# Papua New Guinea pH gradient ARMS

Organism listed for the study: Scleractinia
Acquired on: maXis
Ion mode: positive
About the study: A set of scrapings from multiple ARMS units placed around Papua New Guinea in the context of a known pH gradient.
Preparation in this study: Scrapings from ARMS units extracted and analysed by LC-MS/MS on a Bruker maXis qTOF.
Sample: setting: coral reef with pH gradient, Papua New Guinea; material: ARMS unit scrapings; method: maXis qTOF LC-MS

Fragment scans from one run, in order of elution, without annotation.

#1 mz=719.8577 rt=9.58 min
# S, above 33% of base peak
226.952	158.962
# M, 8-33%
310.925	336.919	362.924	311.953	184.071	394.294	243.939	200.953	379.032	380.955	242.936	244.980	392.324	515.910	326.887	446.899	329.238	364.224	378.919	227.967	608.958	378.843	514.887	239.960	383.213	396.875

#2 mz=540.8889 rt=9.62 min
# S, above 33% of base peak
200.952
# M, 8-33%
226.952	135.003	411.251	341.074	227.964	158.964	201.950	504.283	137.134	201.969	361.165	539.343	132.962	431.021	212.084	508.345	185.897	378.830	179.085	247.134	336.930	393.302	264.265	479.397	310.124
# W, below 8%
539.310	292.872

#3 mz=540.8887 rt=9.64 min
# S, above 33% of base peak
200.953
# M, 8-33%
201.955	283.320	209.090	457.359	158.960	340.010	316.865	129.980	539.376	226.953	336.923	221.111	402.245	442.283	135.010	405.825	374.902	539.302
# W, below 8%
265.967	228.866	201.067	249.144	283.276	201.163	203.161	243.947

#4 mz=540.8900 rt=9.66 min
# S, above 33% of base peak
200.951
# M, 8-33%
158.967	336.932	135.011	226.951	417.239	361.193	434.907	366.915	174.955	129.985	184.079	301.132	321.238	523.348	539.317	270.967	325.167	481.330	268.952
# W, below 8%
471.379	180.163	242.938	339.085	538.406	482.335	271.042	538.619

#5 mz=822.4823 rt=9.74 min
# S, above 33% of base peak
822.481
# M, 8-33%
466.528	86.098	472.922	242.918	158.964	184.078	217.011	226.949	362.926	265.967	366.129	430.922	608.890	489.379	243.947	420.868	200.955	422.367	227.955	480.871	604.296	608.962	676.872	540.878	631.813	217.075	404.895

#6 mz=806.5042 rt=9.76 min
# S, above 33% of base peak
226.953
# M, 8-33%
806.516	430.917	469.929	804.585	557.882	500.876	467.539	702.862	339.145	470.956	566.890	583.876	634.884	498.907	265.958	402.940	514.887	770.896	158.961	227.949	234.894	703.863	184.073	362.919	743.043	153.046	447.922

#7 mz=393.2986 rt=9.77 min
# S, above 33% of base peak
191.048	158.966	190.059	189.045	193.089	281.170	331.249	293.114	389.987
# M, 8-33%
283.786

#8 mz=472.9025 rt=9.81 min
# S, above 33% of base peak
200.952	226.954
# M, 8-33%
336.921	158.967	265.963	200.988	266.984	227.973	107.045	470.398	107.966	129.985	453.046	471.310	135.001	429.296	317.163	369.182	197.978	269.955	472.905	201.957	407.274	243.782	270.976
# W, below 8%
235.134	433.658	456.271

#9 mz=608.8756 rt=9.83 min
# S, above 33% of base peak
336.928	200.952	404.912
# M, 8-33%
226.959	201.955	379.905	265.960	362.930	582.869	380.965	466.531	362.941	268.937	404.956	473.910	446.908	129.983	266.967	270.979	249.162	269.932	310.924	312.731	337.927	406.977	440.862	375.943	228.948

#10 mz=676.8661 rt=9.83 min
# S, above 33% of base peak
200.953	226.951	336.929	129.987
# M, 8-33%
472.904	443.926	174.931	227.955	375.936	529.402	294.942	296.998	393.319	265.963	268.930	352.908	379.924	226.998	390.844	396.883	132.987	378.932	446.895	513.916	554.845	166.815	201.952	338.939

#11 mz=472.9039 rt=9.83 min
# S, above 33% of base peak
200.954
# M, 8-33%
226.949	270.973	265.963	158.963	471.328	441.280	221.974	129.988	430.915	242.932	310.931	343.122	307.300	212.123	201.960
# W, below 8%
336.916	243.932	263.167	267.966	332.144	468.118	470.425	403.196	471.386	335.016	378.924	397.176

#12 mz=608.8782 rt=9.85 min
# S, above 33% of base peak
200.954
# M, 8-33%
336.927	226.955	227.955	158.967	174.936	200.986
# W, below 8%
264.933	265.965	545.862	430.908	353.211	243.939	339.155	515.826	337.845	351.190	411.167	324.105	337.918	263.199	270.987	310.921	362.938	129.989	130.991	266.965	378.925

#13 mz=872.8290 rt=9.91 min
# S, above 33% of base peak
226.948
# M, 8-33%
362.927	515.907	650.844	158.962	566.885	498.957	294.923	430.903	255.978	242.919	498.885	802.712	265.960	335.161	597.880	605.897	514.891	176.932	548.086	366.369	412.851	515.875	583.870	598.844	770.838	869.158	625.889

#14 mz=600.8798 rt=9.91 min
# S, above 33% of base peak
226.950
# M, 8-33%
294.936	158.963	362.924	430.909	328.949	599.365	443.321	566.911	260.957	227.962	417.332	370.924	431.894	200.952	498.903	463.187	264.923	336.255	530.144	216.932	243.941	160.968	235.095	298.000	347.170	373.227	493.111

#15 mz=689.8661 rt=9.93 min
# S, above 33% of base peak
226.950	420.889
# M, 8-33%
472.904	608.872	158.969	227.952	352.887	430.968	307.160	297.207	284.947	336.700	483.922	475.002	625.452	446.899	336.920	676.855	217.868	540.870	406.957	430.912	498.900	216.926	375.958	643.402	200.943	294.949

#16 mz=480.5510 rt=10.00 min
# S, above 33% of base peak
480.546
# M, 8-33%
198.222	478.281	251.120	350.970	440.368	413.280	448.229	123.943	397.112
# W, below 8%
360.980	291.148	478.289	477.351	343.132	229.270	128.958	475.297	478.539	424.255	240.259

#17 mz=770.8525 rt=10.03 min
# S, above 33% of base peak
226.952	362.927	430.914
# M, 8-33%
294.935	158.963	498.902
# W, below 8%
363.923	432.925	566.877	570.865	381.288	431.914	409.265	341.068	135.006	191.918	227.956	365.947	420.898	244.937	413.265	291.934	227.007	768.587	265.971	564.823	321.017	393.280

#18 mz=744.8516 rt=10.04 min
# S, above 33% of base peak
472.901	226.951	469.925	404.909	362.923	158.960
# M, 8-33%
540.884	337.935	634.887	200.950	336.929	431.911	294.929	675.428	409.346	106.951	402.937	445.882	610.242	369.879	490.940	678.017	378.909	480.556	541.866	511.875	719.850	742.615

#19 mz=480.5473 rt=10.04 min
# S, above 33% of base peak
480.548
# M, 8-33%
129.993	441.296	174.008	181.094	344.221	200.955
# W, below 8%
461.310	371.159	478.666	107.970	242.920	449.107	322.863	478.279	431.068	157.016	267.056	137.982	264.878	374.344	356.341	263.151

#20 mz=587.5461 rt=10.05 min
# S, above 33% of base peak
587.549
# M, 8-33%
336.935	226.953	428.230	244.921	525.381	404.920	249.166	317.039	184.125	315.882	585.566	249.914	128.956	585.876	585.366	565.145	585.296	243.963	193.083	109.971	459.367	227.959	518.447	585.253	585.503	173.086	336.909

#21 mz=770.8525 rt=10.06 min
# S, above 33% of base peak
226.952	430.915	362.927
# M, 8-33%
158.961	294.938	566.895	634.878	498.908
# W, below 8%
184.078	226.988	570.859	768.566	568.878	722.532	362.877	352.896	676.865	146.979	319.101	744.849	333.952	499.918	572.857	317.897	600.993	702.853	242.916	437.200

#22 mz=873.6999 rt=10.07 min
# S, above 33% of base peak
226.953	873.694
# M, 8-33%
566.879	362.923	158.967	430.914	200.947	870.743	528.893	745.398	462.863	498.904	838.874	499.922	743.499	244.918	517.078	646.120	309.991	407.278	702.996	135.049	446.978	598.761	803.536	411.190	845.790	394.874

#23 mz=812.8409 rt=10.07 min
# S, above 33% of base peak
226.950	540.886	473.902	362.928	608.876	430.927	472.902
# M, 8-33%
404.915	469.915	610.884	465.207	541.958	174.939	319.222	352.904	673.880	525.808	698.444	587.555	609.862	744.398	675.142	294.943	474.941	515.889	524.818	365.132	471.931

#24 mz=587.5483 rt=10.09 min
# S, above 33% of base peak
587.545
# M, 8-33%
226.952	158.966	200.951	362.925	276.938	352.867	405.922	466.234	585.132	122.107	255.941	326.910
# W, below 8%
265.965	515.420	226.980	520.270	584.396	519.254	545.765	270.914	404.910	565.381	585.479	585.378	268.942	325.932	294.957

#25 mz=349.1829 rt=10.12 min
# S, above 33% of base peak
349.185
# M, 8-33%
233.102	215.037	109.100
# W, below 8%
242.052	319.058

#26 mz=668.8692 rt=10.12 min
# S, above 33% of base peak
226.952	362.927
# M, 8-33%
498.903	430.914	158.967	465.213	566.882	294.946	598.378	611.073	437.880	205.084	447.913	665.406	499.913	429.285	570.994	227.959	326.917	420.898	534.208	472.911	397.899	431.930	530.521	268.933	462.870	220.122

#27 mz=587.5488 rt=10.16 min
# S, above 33% of base peak
587.541
# M, 8-33%
362.922	265.968	226.951	158.962	294.935	584.408	419.399	363.931	434.897	389.239	336.931	197.975	216.929	175.959	298.917	270.975	381.107	430.912	469.923	266.967	405.917	474.277	378.914	530.895	537.901	337.895	227.120

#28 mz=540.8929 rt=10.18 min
# S, above 33% of base peak
200.951
# M, 8-33%
226.953	335.186	477.725	90.976	185.881	132.983	539.335	158.964	134.998	270.980	95.088	332.242	334.269	355.203
# W, below 8%
171.059	174.949	184.070	191.904	310.352	419.282	129.991	294.940	361.146	538.581	227.949	274.176	310.914

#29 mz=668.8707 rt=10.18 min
# S, above 33% of base peak
226.952	362.928
# M, 8-33%
430.913	566.884	294.947	243.943	498.910	393.294	666.450	150.132	430.955	200.957	265.964	660.833	352.896	158.960	227.949	472.922	465.216	500.929	276.233	417.377	480.548	540.907	329.288	636.966	413.256	242.935

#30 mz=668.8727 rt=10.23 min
# S, above 33% of base peak
226.952	362.931	430.920	158.962
# M, 8-33%
498.907	326.895	566.880	158.984	393.189	666.412	493.341	213.953	180.971	499.914	359.209	394.886	227.955	615.143	666.818	464.886	634.884	268.932	294.932	295.152	486.918	242.932	655.264	666.639

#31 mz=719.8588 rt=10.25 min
# S, above 33% of base peak
226.953	243.941	158.962	310.925	362.927
# M, 8-33%
311.929	378.916	200.948	120.988	268.954	107.963	634.874	174.955	450.410	297.104	516.934	90.978	294.945	403.935	187.044	430.921	133.086	282.948	379.971	592.845	446.899	651.464	227.950

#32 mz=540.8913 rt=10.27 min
# S, above 33% of base peak
200.953
# M, 8-33%
265.961	226.947	158.963	336.933	311.939	162.055	270.982	197.975	493.177	127.035	162.943	539.255	282.312	427.191	475.144
# W, below 8%
417.335	129.982	395.226	256.255	404.899	405.260	499.152	539.306	498.832

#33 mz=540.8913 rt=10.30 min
# S, above 33% of base peak
200.952	336.930
# M, 8-33%
226.952	201.960	135.001	200.991	361.022	377.012	337.930	404.917	197.972	364.175	362.938	378.897	472.914	449.245	271.005	320.852	321.106	265.963	266.958	539.302	430.922	493.549	500.399	268.932	393.306	402.960

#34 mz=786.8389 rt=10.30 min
# S, above 33% of base peak
226.953
# M, 8-33%
362.922	379.921	430.923	158.967	404.918	294.942	469.925	447.913	518.836	375.926	445.974	311.911	447.943	176.974	449.335	644.851	277.183	486.873	726.357	784.564	242.926	566.892	451.885	566.853	448.077	308.892	366.907

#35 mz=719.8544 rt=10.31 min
# S, above 33% of base peak
226.951	265.959
# M, 8-33%
310.926	294.940	243.939	362.919	378.913	227.955	283.058	450.334	158.962	561.068	430.917	311.925	193.083	394.875	348.227	462.408	551.114	200.952	379.930	424.867	515.762	336.923	227.082	310.980	447.892	701.325

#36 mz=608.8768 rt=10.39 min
# S, above 33% of base peak
200.952	226.953
# M, 8-33%
336.931	270.981	158.963	201.955	544.356	432.916	395.298	239.024	265.960	294.151	378.907	228.963	230.931	267.085	420.885	311.939	606.407	183.059	430.933	404.904	541.338	607.363
# W, below 8%
294.937	479.206	362.923	337.932

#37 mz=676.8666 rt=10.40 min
# S, above 33% of base peak
336.925	226.954	404.914	200.953	472.906
# M, 8-33%
158.966	362.924	447.907	265.962	634.884	383.911	406.974	491.910	270.969	673.975	320.265	406.054	380.949	404.958	413.256	228.948	276.931	475.007	363.928	517.894	402.944	406.941	473.932

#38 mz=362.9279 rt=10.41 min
# S, above 33% of base peak
158.965	226.955
# M, 8-33%
157.108	227.955	90.974	295.091	232.063	148.113	230.060	305.144	361.238	289.236
# W, below 8%
359.304	360.701

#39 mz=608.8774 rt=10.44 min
# S, above 33% of base peak
336.927	226.952	265.965	404.919	200.953
# M, 8-33%
158.965	362.925	266.965	216.926	268.975	474.339	514.910	606.396	339.970	268.938	447.931	472.919	566.901	270.975	153.164	502.873	399.083	606.359	402.956	175.954	334.266	591.310	323.203

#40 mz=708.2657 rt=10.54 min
# S, above 33% of base peak
667.235	669.234	226.951
# M, 8-33%
670.245	668.245	362.925	437.332	158.962	708.263	438.336	498.904	401.945	294.933	447.898	494.563	433.110	505.331	370.882	515.902	336.927	667.370	671.284	352.911	277.044	434.121	227.946	265.977	200.953

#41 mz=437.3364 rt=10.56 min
# S, above 33% of base peak
437.337
# M, 8-33%
372.167	184.892	226.959	158.964	435.275	371.162	254.170	334.848	303.158	369.159
# W, below 8%
433.198

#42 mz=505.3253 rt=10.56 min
# S, above 33% of base peak
437.338
# M, 8-33%
438.340	439.345	505.319	135.005	335.125	253.875	503.256	449.368
# W, below 8%
123.081	226.953	464.855	433.318	158.967	503.515	338.349	301.238	285.935	301.214	256.294	503.373	503.328	242.290	383.080	438.841	442.404

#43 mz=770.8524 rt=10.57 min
# S, above 33% of base peak
226.952	362.926
# M, 8-33%
430.914	294.941	158.963	363.929
# W, below 8%
227.962	678.876	438.361	364.940	573.286	228.966	431.922	414.697	346.873	494.577	368.070	423.072	504.950	566.892	437.337	473.896	634.876	227.016	660.833	719.876	767.748	768.570

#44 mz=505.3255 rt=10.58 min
# S, above 33% of base peak
437.338
# M, 8-33%
438.339	503.284	158.964	440.355	393.302	447.273	250.922	233.092	193.080	303.238	371.162	433.371	487.237
# W, below 8%
488.323	439.328	128.949	200.949	465.117	298.206	437.166	252.877	473.156	503.350	226.951	409.921	502.498	129.991

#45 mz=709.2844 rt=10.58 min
# S, above 33% of base peak
437.334	226.949
# M, 8-33%
667.235	158.967	438.343	573.309	294.940	174.944	430.916	668.264	336.930	311.935	129.986	568.678	132.990	362.920	437.187	200.941	502.895	397.144	641.470	669.262	685.232	439.354	394.891	579.983	670.213	228.957

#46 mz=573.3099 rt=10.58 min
# S, above 33% of base peak
437.339	226.949
# M, 8-33%
184.887	439.336	237.111	552.334	174.960	213.967	439.362	158.962	469.406	438.333	307.215	198.959	271.067	262.915	505.334	306.215	439.349	515.464	231.054	505.388	445.369	369.178	393.042	437.195	473.455	537.007

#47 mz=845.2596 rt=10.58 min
# S, above 33% of base peak
226.949	573.312	437.342
# M, 8-33%
362.925	242.925	498.903	472.891	707.563	430.915	574.310	608.894	294.936	505.867	135.008	336.926	340.237	599.309	364.889	364.927	594.449	505.321	777.262	160.963	200.949	428.245	446.890	459.887	761.859

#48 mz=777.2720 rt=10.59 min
# S, above 33% of base peak
573.319	226.951	437.338
# M, 8-33%
574.313	265.960	150.127	367.074	505.309	158.966	694.007	498.893	394.879	447.908	362.930	312.006	301.901	438.327	463.354	439.216	494.572	741.984	748.324	433.214	439.335	437.179	501.922	472.890	737.021

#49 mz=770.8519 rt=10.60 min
# S, above 33% of base peak
226.951	362.927	430.915
# M, 8-33%
294.942	498.910	431.920	158.962	227.958
# W, below 8%
363.924	184.074	573.316	566.884	281.067	432.242	491.919	702.876	364.926	488.891	653.350	499.910	366.020	599.324	624.840	228.954	427.892	422.909	437.344	352.908

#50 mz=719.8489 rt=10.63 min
# S, above 33% of base peak
226.952	362.930
# M, 8-33%
379.923	430.922	540.895	379.968	245.948	279.059	333.173	649.274	608.902	165.090	228.961	311.930	242.926	380.922	227.950	310.934	438.330	494.569	463.224	200.951	264.931	294.937	336.925	599.337	107.968	265.958

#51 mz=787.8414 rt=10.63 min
# S, above 33% of base peak
226.953	362.925
# M, 8-33%
243.942	158.965	666.837	379.920	430.914	437.356	431.918	336.921	310.971	227.953	380.896	404.923	472.898	393.332	515.914	242.929	650.466	448.885	448.927	233.932	311.944	312.989	394.889	729.481	447.212	378.922
